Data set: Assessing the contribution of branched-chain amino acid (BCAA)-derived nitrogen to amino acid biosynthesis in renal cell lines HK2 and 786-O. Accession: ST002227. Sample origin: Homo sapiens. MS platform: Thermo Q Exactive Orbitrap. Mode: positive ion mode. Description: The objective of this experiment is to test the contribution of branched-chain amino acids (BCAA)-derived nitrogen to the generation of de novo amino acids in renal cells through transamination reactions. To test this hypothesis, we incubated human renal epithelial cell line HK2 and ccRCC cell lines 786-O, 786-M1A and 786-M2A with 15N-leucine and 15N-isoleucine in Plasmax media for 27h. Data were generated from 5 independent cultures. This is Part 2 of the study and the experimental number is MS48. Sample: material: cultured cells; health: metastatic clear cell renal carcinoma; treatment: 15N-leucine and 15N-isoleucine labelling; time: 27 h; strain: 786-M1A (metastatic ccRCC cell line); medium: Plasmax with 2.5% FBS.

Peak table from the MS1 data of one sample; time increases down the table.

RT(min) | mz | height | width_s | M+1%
12.37 | 414.883 | 8.2e4 | 24 | -
12.39 | 236.994 | 1.6e5 | 60 | -
12.39 | 280.164 | 1.6e5 | 124 | -
12.39 | 450.017 | 9.8e4 | 35 | -
12.39 | 243.026 | 9.0e4 | 7 | -
12.42 | 140.010 | 4.1e5 | 190 | -
12.44 | 589.043 | 4.8e5 | 11 | 28
12.44 | 406.004 | 2.5e5 | 11 | -
12.44 | 423.031 | 2.2e5 | 11 | -
12.46 | 212.105 | 2.7e5 | 42 | -
12.46 | 212.086 | 2.2e5 | 34 | -
12.46 | 190.049 | 1.6e5 | 164 | -
12.46 | 567.061 | 1.5e5 | 11 | -
12.46 | 212.064 | 1.4e5 | 35 | -
12.46 | 228.122 | 1.3e5 | 62 | -
12.46 | 639.123 | 1.1e5 | 11 | -
12.46 | 144.965 | 9.2e4 | 25 | -
12.48 | 177.050 | 3.9e5 | 10 | -
12.48 | 176.961 | 3.6e5 | 49 | -
12.48 | 338.901 | 2.0e5 | 47 | -
12.48 | 611.024 | 1.4e5 | 10 | -
12.48 | 264.159 | 1.4e5 | 105 | -
12.48 | 178.047 | 1.2e5 | 10 | -
12.48 | 135.041 | 1.1e5 | 13 | -
12.48 | 199.180 | 9.6e4 | 154 | -
12.50 | 134.045 | 3.9e5 | 14 | -
12.50 | 212.104 | 2.2e5 | 56 | -
12.50 | 244.117 | 1.3e5 | 64 | -
12.50 | 199.032 | 1.2e5 | 6 | -
12.52 | 260.196 | 3.1e5 | 13 | -
12.52 | 144.987 | 1.7e5 | 38 | -
12.54 | 127.123 | 2.2e5 | 18 | -
12.54 | 121.966 | 1.6e5 | 42 | -
12.54 | 392.287 | 1.5e5 | 127 | -
12.56 | 316.284 | 3.9e5 | 96 | -
12.56 | 144.977 | 1.6e5 | 33 | -
12.56 | 648.796 | 9.1e4 | 41 | -
12.58 | 291.129 | 2.4e5 | 11 | -
12.60 | 258.662 | 3.7e5 | 15 | 35
12.62 | 458.860 | 1.5e5 | 63 | -
12.62 | 176.037 | 1.0e5 | 8 | -
12.62 | 259.163 | 9.4e4 | 8 | -
12.65 | 538.082 | 1.9e5 | 11 | -
12.65 | 712.931 | 1.2e5 | 14 | -
12.65 | 111.044 | 9.1e4 | 126 | -
12.67 | 380.857 | 2.8e5 | 64 | -
12.69 | 706.224 | 9.9e5 | 33 | -
12.69 | 706.508 | 7.6e5 | 36 | -
12.69 | 619.444 | 5.5e5 | 29 | -
12.69 | 478.834 | 1.2e5 | 58 | -
12.69 | 630.941 | 1.1e5 | 15 | -
12.71 | 706.366 | 6.8e5 | 34 | -
12.71 | 427.094 | 1.4e5 | 10 | -
12.71 | 712.645 | 1.2e5 | 5 | -
12.73 | 550.173 | 2.5e5 | 16 | -
12.73 | 572.801 | 8.9e4 | 31 | -
12.75 | 619.319 | 9.8e5 | 34 | -
12.75 | 707.507 | 8.7e5 | 29 | -
12.75 | 707.793 | 3.3e5 | 16 | -
12.75 | 549.731 | 1.4e5 | 8 | 149
12.75 | 549.510 | 1.2e5 | 19 | -
12.77 | 705.937 | 6.6e5 | 29 | -
12.77 | 162.112 | 2.2e5 | 6 | -
12.77 | 261.036 | 1.5e5 | 10 | -
12.77 | 713.359 | 1.4e5 | 9 | -
12.77 | 480.842 | 1.3e5 | 43 | -
12.77 | 283.018 | 9.8e4 | 11 | -
12.77 | 720.931 | 9.6e4 | 16 | -
12.79 | 243.140 | 4.2e5 | 13 | 30
12.79 | 484.275 | 1.8e5 | 13 | -
12.79 | 191.127 | 1.0e5 | 152 | -
12.79 | 616.567 | 9.0e4 | 13 | -
12.81 | 360.883 | 2.6e5 | 62 | -
12.81 | 600.800 | 9.5e4 | 41 | -
12.83 | 706.650 | 1.0e6 | 31 | 62
12.83 | 262.906 | 5.9e5 | 116 | -
12.83 | 617.696 | 4.5e5 | 31 | -
12.83 | 549.620 | 1.7e5 | 11 | -
12.83 | 372.544 | 1.1e5 | 14 | -
12.83 | 139.123 | 9.6e4 | 13 | -
12.86 | 705.794 | 3.2e5 | 19 | -
12.86 | 172.096 | 2.7e5 | 391 | -
12.86 | 619.694 | 2.3e5 | 28 | -
12.86 | 744.081 | 1.6e5 | 13 | -
12.88 | 550.284 | 1.9e5 | 13 | -
12.88 | 116.107 | 1.3e5 | 167 | -
12.90 | 382.865 | 2.6e5 | 54 | -
12.90 | 711.862 | 1.1e5 | 21 | -
12.90 | 712.432 | 1.1e5 | 14 | -
12.90 | 721.074 | 1.0e5 | 13 | -
12.90 | 402.839 | 8.8e4 | 23 | -
12.92 | 706.080 | 9.5e5 | 26 | -
12.92 | 263.087 | 1.6e5 | 10 | -
12.92 | 550.508 | 1.5e5 | 21 | -
12.92 | 500.816 | 1.1e5 | 39 | -
12.92 | 206.152 | 1.0e5 | 10 | -
12.92 | 154.122 | 8.4e4 | 38 | -
12.94 | 712.717 | 2.1e5 | 20 | -
12.94 | 549.842 | 1.2e5 | 23 | -
12.96 | 98.984 | 7.8e5 | 24 | -
12.96 | 619.820 | 1.1e5 | 29 | -
12.98 | 171.137 | 8.7e4 | 13 | -
12.98 | 142.117 | 8.5e4 | 21 | -
12.98 | 290.145 | 8.3e4 | 10 | -
13.00 | 712.788 | 2.3e5 | 68 | -
13.00 | 496.419 | 1.1e5 | 25 | -
13.02 | 712.361 | 2.0e5 | 16 | -
13.02 | 713.003 | 2.0e5 | 47 | -
13.02 | 238.037 | 1.4e5 | 8 | -
13.02 | 664.672 | 1.3e5 | 11 | -
13.04 | 162.112 | 2.5e5 | 9 | -
13.04 | 712.148 | 2.3e5 | 25 | -
13.04 | 708.077 | 1.1e5 | 33 | -
13.04 | 186.112 | 8.9e4 | 63 | -
13.06 | 746.096 | 4.6e5 | 11 | 36
13.06 | 665.204 | 9.0e4 | 14 | -
13.09 | 621.191 | 5.2e5 | 18 | -
13.09 | 260.221 | 2.3e5 | 108 | -
13.09 | 251.175 | 2.0e5 | 139 | -
13.09 | 712.502 | 1.4e5 | 28 | -
13.09 | 202.107 | 8.5e4 | 88 | -
13.11 | 348.069 | 3.9e5 | 37 | -
13.11 | 712.861 | 3.3e5 | 16 | -
13.11 | 622.565 | 2.9e5 | 21 | -
13.11 | 444.030 | 1.2e5 | 10 | -
13.11 | 154.086 | 1.1e5 | 119 | -
13.11 | 164.091 | 1.0e5 | 80 | -
13.11 | 261.159 | 9.6e4 | 119 | -
13.13 | 711.790 | 2.3e5 | 14 | 60
13.13 | 175.144 | 2.3e5 | 14 | -
13.13 | 212.108 | 1.7e5 | 28 | -
13.13 | 160.075 | 1.3e5 | 25 | -
13.13 | 173.092 | 1.0e5 | 135 | -
13.13 | 530.984 | 8.8e4 | 13 | -
13.15 | 711.359 | 6.3e5 | 23 | -
13.15 | 621.940 | 5.8e5 | 34 | -
13.15 | 709.646 | 3.3e5 | 24 | -
13.15 | 212.126 | 2.2e5 | 21 | -
13.15 | 712.218 | 1.9e5 | 26 | 69
13.15 | 109.065 | 8.6e4 | 39 | -
13.15 | 246.133 | 8.3e4 | 37 | -
13.17 | 212.086 | 3.9e5 | 39 | -
13.17 | 307.082 | 3.6e5 | 11 | 51
13.17 | 613.157 | 2.7e5 | 13 | -
13.17 | 212.061 | 2.6e5 | 13 | -
13.17 | 614.156 | 1.9e5 | 13 | -
13.17 | 270.147 | 1.3e5 | 49 | -
13.17 | 132.065 | 8.9e4 | 98 | -
13.17 | 262.897 | 8.3e4 | 13 | -
13.17 | 270.180 | 8.1e4 | 44 | -
13.19 | 98.984 | 7.9e5 | 16 | -
13.19 | 214.098 | 5.0e5 | 34 | -
13.19 | 570.997 | 3.5e5 | 34 | -
13.19 | 529.970 | 2.4e5 | 30 | -
13.19 | 711.862 | 2.2e5 | 5 | -
13.19 | 263.087 | 1.9e5 | 10 | -
13.19 | 525.028 | 1.5e5 | 30 | -
13.19 | 212.077 | 1.3e5 | 25 | -
13.19 | 164.128 | 1.2e5 | 62 | -
13.19 | 349.066 | 9.7e4 | 30 | -
13.21 | 622.315 | 5.8e5 | 20 | -
13.21 | 212.084 | 4.4e5 | 37 | -
13.21 | 212.127 | 3.2e5 | 16 | -
13.21 | 196.080 | 3.1e5 | 47 | -
13.21 | 712.645 | 2.5e5 | 16 | -
13.21 | 215.094 | 2.2e5 | 44 | -
13.21 | 212.065 | 2.0e5 | 8 | -
13.21 | 262.050 | 2.0e5 | 28 | -
13.21 | 212.179 | 1.4e5 | 33 | -
13.21 | 100.039 | 1.3e5 | 124 | -
13.21 | 142.086 | 1.1e5 | 116 | -
13.21 | 176.091 | 1.1e5 | 110 | -
13.21 | 177.112 | 1.1e5 | 117 | -
13.21 | 383.217 | 8.6e4 | 62 | -
13.23 | 709.789 | 8.5e5 | 37 | -
13.23 | 621.567 | 5.3e5 | 30 | 119
13.23 | 621.816 | 4.5e5 | 39 | -
13.23 | 621.691 | 4.4e5 | 26 | 46
13.23 | 621.066 | 2.3e5 | 47 | -
13.23 | 212.081 | 1.7e5 | 30 | -
13.23 | 173.081 | 1.4e5 | 92 | -
13.23 | 156.102 | 1.2e5 | 105 | -
13.23 | 665.271 | 1.0e5 | 13 | -
13.23 | 238.180 | 9.7e4 | 25 | -
13.25 | 622.190 | 5.7e5 | 37 | -
13.25 | 232.190 | 3.5e5 | 121 | -
13.25 | 529.984 | 3.0e5 | 25 | -
13.25 | 712.005 | 2.8e5 | 19 | -
13.25 | 342.201 | 2.6e5 | 39 | -
13.25 | 249.071 | 2.0e5 | 11 | -
13.25 | 571.996 | 1.7e5 | 40 | -
13.25 | 572.996 | 1.1e5 | 37 | -
13.25 | 212.112 | 1.1e5 | 28 | -
13.27 | 622.440 | 4.2e5 | 30 | -
13.27 | 212.105 | 4.2e5 | 45 | -
13.27 | 212.009 | 1.1e5 | 40 | -
13.27 | 713.286 | 8.5e4 | 10 | -
13.32 | 712.433 | 1.8e5 | 6 | -
13.32 | 619.695 | 1.8e5 | 10 | -
13.32 | 665.604 | 1.7e5 | 9 | -
13.32 | 713.359 | 1.3e5 | 11 | -
13.32 | 665.203 | 1.3e5 | 10 | -
13.32 | 247.226 | 1.2e5 | 120 | -
13.32 | 404.024 | 1.1e5 | 40 | -
13.32 | 167.106 | 1.0e5 | 97 | -
13.32 | 612.181 | 9.0e4 | 9 | -
13.32 | 212.078 | 8.1e4 | 11 | -
13.34 | 710.361 | 8.6e5 | 39 | -
13.34 | 315.158 | 1.4e5 | 47 | -
13.34 | 188.115 | 1.2e5 | 9 | -
13.34 | 430.070 | 9.6e4 | 69 | -
13.36 | 132.077 | 1.0e6 | 5 | -
13.36 | 710.219 | 9.8e5 | 35 | 72
13.36 | 710.503 | 8.6e5 | 29 | -
13.36 | 621.442 | 6.5e5 | 35 | -
13.36 | 665.335 | 2.1e5 | 8 | -
13.36 | 713.144 | 2.0e5 | 15 | -
13.36 | 162.112 | 1.7e5 | 8 | -
13.36 | 375.223 | 1.1e5 | 8 | -
13.36 | 530.969 | 1.0e5 | 38 | -
13.38 | 621.317 | 5.8e5 | 26 | -
13.42 | 187.999 | 8.3e4 | 18 | -
13.44 | 711.502 | 2.9e5 | 38 | -
13.44 | 170.128 | 8.3e4 | 21 | -
13.46 | 712.290 | 1.0e5 | 10 | -
13.46 | 129.077 | 8.3e4 | 52 | -
13.48 | 153.091 | 8.5e4 | 60 | -
13.48 | 129.102 | 8.3e4 | 105 | -
13.51 | 157.028 | 2.0e5 | 58 | -
13.53 | 156.076 | 5.1e5 | 68 | -
13.53 | 215.016 | 1.9e5 | 14 | -
13.53 | 233.654 | 1.3e5 | 16 | -
13.53 | 88.050 | 9.9e4 | 39 | -
13.55 | 98.984 | 7.9e5 | 23 | -
13.55 | 611.183 | 9.8e4 | 28 | -
13.55 | 665.537 | 8.9e4 | 14 | -
13.57 | 713.075 | 1.8e5 | 19 | -
13.57 | 302.147 | 1.1e5 | 44 | -
13.57 | 178.107 | 8.3e4 | 45 | -
13.59 | 262.124 | 1.8e5 | 43 | -
13.59 | 661.204 | 1.1e5 | 9 | -
13.59 | 606.083 | 9.4e4 | 8 | -
13.61 | 137.059 | 6.6e5 | 30 | -
13.61 | 248.090 | 1.3e5 | 38 | -
13.61 | 205.154 | 9.7e4 | 14 | -
13.61 | 332.279 | 8.4e4 | 31 | -
13.61 | 92.070 | 8.1e4 | 45 | -
13.63 | 247.093 | 4.1e5 | 43 | -
13.63 | 158.173 | 1.3e5 | 67 | -
13.63 | 236.149 | 9.0e4 | 53 | -
13.63 | 143.106 | 8.7e4 | 124 | -
13.63 | 233.149 | 8.2e4 | 52 | -
13.65 | 275.103 | 1.3e5 | 44 | -
13.67 | 124.041 | 8.4e4 | 47 | -
13.69 | 432.067 | 1.1e5 | 33 | -
13.69 | 335.157 | 9.8e4 | 21 | -
13.72 | 138.068 | 6.4e5 | 5 | -
13.72 | 166.064 | 9.4e4 | 78 | -
13.72 | 374.062 | 8.5e4 | 34 | -
13.74 | 220.169 | 1.2e5 | 163 | -
13.74 | 260.185 | 1.0e5 | 121 | -
13.74 | 297.916 | 9.2e4 | 39 | -
13.76 | 714.892 | 3.0e5 | 9 | -
13.76 | 714.475 | 1.4e5 | 14 | -
13.76 | 306.092 | 1.2e5 | 14 | -
13.76 | 188.128 | 1.2e5 | 117 | -
13.76 | 661.051 | 9.3e4 | 14 | -
13.78 | 484.974 | 3.7e5 | 30 | -
13.78 | 712.932 | 3.3e5 | 15 | -
13.78 | 712.716 | 2.1e5 | 11 | -
13.78 | 93.057 | 2.0e5 | 6 | -
13.78 | 125.038 | 1.2e5 | 67 | -
13.78 | 103.086 | 8.9e4 | 38 | -
13.80 | 137.113 | 8.4e5 | 8 | -
13.80 | 98.984 | 7.3e5 | 5 | -
13.80 | 714.808 | 4.2e5 | 9 | -
13.80 | 716.388 | 4.0e5 | 18 | -
13.80 | 155.106 | 1.2e5 | 72 | -
13.82 | 129.138 | 6.2e5 | 20 | -
13.82 | 715.638 | 3.3e5 | 9 | -
13.82 | 660.896 | 2.1e5 | 9 | -
13.82 | 137.036 | 2.1e5 | 10 | -
13.82 | 372.065 | 1.6e5 | 8 | -
13.84 | 185.128 | 1.1e6 | 13 | 18
13.84 | 137.060 | 6.8e5 | 20 | -
13.84 | 94.065 | 6.4e5 | 18 | -
13.84 | 715.887 | 5.7e5 | 16 | 106
13.84 | 714.722 | 3.6e5 | 11 | -
13.84 | 151.032 | 2.3e5 | 389 | -
13.84 | 158.096 | 1.5e5 | 120 | -
13.84 | 660.821 | 1.3e5 | 8 | -
13.84 | 444.030 | 1.1e5 | 23 | -
13.84 | 78.033 | 9.1e4 | 15 | -
13.86 | 137.079 | 9.2e5 | 16 | -
13.86 | 137.092 | 7.8e5 | 13 | -
13.86 | 621.816 | 5.2e5 | 6 | 62
13.86 | 714.554 | 4.6e5 | 8 | -
13.86 | 151.096 | 2.8e5 | 193 | -
13.88 | 502.001 | 7.3e5 | 33 | 30
13.88 | 93.057 | 5.5e5 | 14 | -
13.88 | 164.930 | 3.9e5 | 170 | -
13.88 | 707.363 | 3.5e5 | 13 | -
13.88 | 110.060 | 3.0e5 | 19 | -
13.88 | 713.075 | 2.4e5 | 8 | -
13.88 | 707.647 | 2.3e5 | 11 | -
13.88 | 344.227 | 8.7e4 | 60 | -
13.90 | 298.187 | 7.9e5 | 18 | -
13.90 | 250.037 | 2.9e5 | 16 | -
13.90 | 622.564 | 2.8e5 | 6 | -
13.90 | 92.049 | 2.1e5 | 9 | -
13.90 | 119.060 | 9.6e4 | 11 | -
13.92 | 715.803 | 6.5e5 | 14 | -
13.92 | 357.249 | 6.0e5 | 16 | -
13.92 | 716.552 | 2.7e5 | 19 | -
13.92 | 709.647 | 2.5e5 | 11 | -
13.92 | 89.071 | 2.5e5 | 18 | -
13.95 | 716.054 | 9.5e5 | 20 | -
13.95 | 137.025 | 9.3e5 | 14 | -
13.95 | 106.028 | 3.2e5 | 16 | -
13.95 | 707.505 | 2.7e5 | 13 | -
13.95 | 320.242 | 2.7e5 | 398 | -
13.95 | 714.641 | 2.2e5 | 25 | -
13.95 | 260.221 | 1.8e5 | 200 | -
13.95 | 101.107 | 1.7e5 | 70 | -
13.95 | 122.047 | 1.5e5 | 15 | -
13.97 | 179.128 | 4.9e5 | 13 | -
13.97 | 618.819 | 4.7e5 | 16 | -
13.97 | 661.128 | 3.2e5 | 10 | -
13.97 | 133.076 | 2.1e5 | 20 | -
13.97 | 706.652 | 1.8e5 | 13 | -
13.97 | 329.014 | 1.0e5 | 5 | -
13.97 | 237.169 | 9.8e4 | 77 | -
13.99 | 715.969 | 8.7e5 | 10 | 132
13.99 | 716.137 | 7.2e5 | 24 | -
13.99 | 715.887 | 6.2e5 | 6 | -
13.99 | 618.569 | 5.1e5 | 5 | -
13.99 | 388.226 | 1.8e5 | 208 | -
14.01 | 137.083 | 7.9e5 | 20 | -
14.01 | 715.721 | 6.2e5 | 24 | -
14.01 | 277.094 | 1.9e5 | 46 | -
14.01 | 408.367 | 1.3e5 | 6 | -
14.03 | 598.066 | 5.0e5 | 10 | 31
14.03 | 137.094 | 4.2e5 | 14 | -
14.03 | 405.008 | 2.3e5 | 11 | -
14.03 | 422.035 | 1.6e5 | 9 | -
14.03 | 212.105 | 1.6e5 | 24 | -
14.03 | 217.950 | 1.6e5 | 94 | -
14.03 | 166.097 | 1.1e5 | 99 | -
14.03 | 212.063 | 1.1e5 | 31 | -
14.03 | 315.157 | 1.1e5 | 21 | -
14.03 | 512.414 | 9.8e4 | 164 | -
14.03 | 232.040 | 9.6e4 | 17 | -
14.05 | 619.320 | 2.0e5 | 16 | -
14.05 | 611.185 | 1.9e5 | 13 | -
14.05 | 661.282 | 1.5e5 | 11 | -
14.05 | 114.127 | 1.1e5 | 9 | -
14.07 | 216.066 | 5.0e5 | 129 | -
14.07 | 711.932 | 3.6e5 | 5 | -
14.07 | 621.067 | 2.1e5 | 9 | -
14.07 | 711.501 | 1.8e5 | 13 | -
14.07 | 212.083 | 1.7e5 | 5 | -
14.07 | 129.127 | 1.4e5 | 18 | -
14.07 | 193.094 | 1.3e5 | 78 | -
14.07 | 662.818 | 1.1e5 | 9 | -
14.07 | 147.076 | 9.7e4 | 41 | -
14.09 | 98.984 | 7.9e5 | 19 | -
14.09 | 235.080 | 3.6e5 | 89 | -
14.09 | 714.723 | 3.2e5 | 17 | -
14.09 | 711.360 | 2.6e5 | 15 | -
14.09 | 621.192 | 2.4e5 | 18 | -
14.09 | 399.143 | 1.6e5 | 22 | -
14.09 | 151.111 | 1.1e5 | 10 | -
14.09 | 90.055 | 1.0e5 | 90 | -
14.09 | 168.123 | 8.8e4 | 201 | -
14.11 | 618.321 | 3.0e5 | 12 | -
14.11 | 222.169 | 2.7e5 | 216 | -
14.11 | 158.173 | 1.7e5 | 122 | -
14.11 | 189.123 | 1.0e5 | 169 | -
14.11 | 129.077 | 9.1e4 | 199 | -
14.14 | 132.077 | 4.7e5 | 6 | -
14.14 | 715.554 | 3.3e5 | 8 | -
14.14 | 716.470 | 3.0e5 | 10 | -
14.14 | 706.935 | 2.3e5 | 14 | -
14.14 | 660.973 | 2.0e5 | 14 | -
14.14 | 618.197 | 1.6e5 | 19 | -
14.14 | 162.112 | 1.2e5 | 6 | -
14.14 | 236.149 | 1.2e5 | 200 | -
14.14 | 166.143 | 1.1e5 | 198 | -
14.14 | 468.388 | 9.4e4 | 192 | -
14.14 | 170.128 | 9.1e4 | 37 | -
14.14 | 220.177 | 9.0e4 | 10 | -
14.16 | 188.128 | 1.2e5 | 199 | -
14.18 | 158.165 | 1.7e5 | 193 | -
14.18 | 621.567 | 1.6e5 | 33 | -
14.18 | 284.888 | 1.4e5 | 44 | -
14.18 | 235.154 | 1.2e5 | 196 | -
14.18 | 538.162 | 1.1e5 | 67 | -
14.18 | 165.113 | 8.8e4 | 102 | -
14.18 | 228.268 | 8.6e4 | 28 | -
14.20 | 138.055 | 1.1e5 | 40 | -
